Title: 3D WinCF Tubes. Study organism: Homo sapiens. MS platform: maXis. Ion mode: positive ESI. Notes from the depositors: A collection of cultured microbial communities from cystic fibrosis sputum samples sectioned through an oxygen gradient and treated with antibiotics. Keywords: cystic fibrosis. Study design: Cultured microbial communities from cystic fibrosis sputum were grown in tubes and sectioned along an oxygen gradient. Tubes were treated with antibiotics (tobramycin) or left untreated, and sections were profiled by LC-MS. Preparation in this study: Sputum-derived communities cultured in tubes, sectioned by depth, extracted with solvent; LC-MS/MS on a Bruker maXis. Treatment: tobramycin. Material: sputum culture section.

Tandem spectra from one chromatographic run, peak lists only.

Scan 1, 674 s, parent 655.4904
111.112,14.5
144.075,10.8
147.113,11.2
263.078,11.2
264.273,10.8
276.216,12.4
293.148,10.1
295.150,10.4
317.207,10.1
339.282,11.6
375.253,14.3
421.416,9.7
479.028,9.9
517.039,11.2
545.373,10.6
559.770,9.3
588.535,20.5
589.532,13.3
615.334,10.4
653.466,14.1
653.619,12.0
655.493,100.0

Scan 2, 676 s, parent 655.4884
101.068,6.7
107.078,6.9
149.134,8.2
226.255,8.8
265.279,10.0
291.986,7.0
293.220,7.0
297.847,7.2
298.211,8.9
315.353,7.3
317.205,10.2
373.217,8.3
374.232,7.8
463.237,8.2
525.307,6.7
544.380,6.9
560.353,9.1
560.391,7.8
588.533,11.7
589.528,9.2
643.852,7.5
655.492,100.0

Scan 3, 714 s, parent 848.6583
163.999,19.1
171.103,21.1
209.081,20.5
355.176,20.1
377.226,20.1
389.262,16.2
463.215,14.2
588.507,16.2
595.457,20.1
619.552,14.5
661.614,18.5
666.483,17.2
667.479,16.8
671.552,14.9
691.254,16.2
725.562,22.4
780.551,21.4
781.544,14.9
782.553,26.7
783.567,22.4
844.632,22.8
848.667,100.0

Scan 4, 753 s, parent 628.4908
121.094,9.2
150.044,6.9
157.099,12.1
177.113,8.5
191.112,9.0
255.029,6.4
311.276,7.8
313.276,11.9
344.227,6.1
355.067,6.1
355.282,6.2
358.760,6.2
362.922,6.1
451.361,9.0
476.935,6.4
559.155,7.6
560.504,100.0
561.390,6.4
561.506,37.3
562.512,14.0
582.501,7.8
624.641,6.0

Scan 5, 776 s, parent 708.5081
123.110,4.6
177.099,4.6
184.073,6.9
377.283,4.8
495.263,34.3
496.269,11.2
504.124,5.5
551.325,86.3
552.330,34.1
589.099,4.7
591.496,5.3
591.611,4.8
607.388,100.0
607.464,8.2
608.391,35.6
609.392,12.4
663.354,4.8
663.451,71.5
664.459,41.8
664.519,6.0
665.454,10.2
705.578,5.0

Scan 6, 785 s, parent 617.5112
99.075,18.0
125.099,14.6
135.028,17.7
145.959,13.1
158.960,14.9
175.958,20.3
206.888,16.6
226.949,19.1
234.078,15.7
270.877,12.6
282.255,20.3
362.761,13.4
391.288,13.1
452.822,13.7
533.471,13.1
559.506,16.9
573.358,12.9
575.469,15.4
578.960,12.6
604.616,12.9
614.603,15.1
615.575,100.0

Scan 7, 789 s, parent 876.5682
50.928,13.5
74.938,14.7
86.093,19.9
101.066,17.6
135.102,14.7
146.978,13.1
184.066,15.3
213.109,100.0
213.154,16.5
214.120,30.9
269.000,19.2
351.359,14.2
465.354,16.7
475.122,13.5
491.915,15.3
603.533,14.4
689.614,18.3
748.505,15.1
808.597,13.5
809.587,18.7
810.591,14.0
838.988,15.1

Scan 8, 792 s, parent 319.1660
95.051,5.0
107.056,4.8
161.110,5.6
184.976,5.6
196.082,4.9
199.105,6.7
211.097,5.0
213.109,24.5
214.116,9.7
215.094,4.9
215.786,4.8
236.104,6.4
237.113,23.8
238.104,7.4
239.107,5.2
249.121,4.8
260.105,7.8
262.106,6.1
263.114,5.6
278.135,27.2
302.142,7.6
319.165,100.0

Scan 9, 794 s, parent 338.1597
107.061,19.8
108.113,15.8
158.062,14.1
165.086,14.3
172.088,21.1
184.889,15.2
189.138,15.4
193.151,14.5
197.091,13.4
213.105,25.5
214.118,15.6
224.135,17.1
230.141,13.8
237.113,18.5
239.121,15.2
254.141,33.8
296.149,100.0
296.299,17.1
297.150,22.4
319.161,34.3
320.155,22.2
336.192,34.1
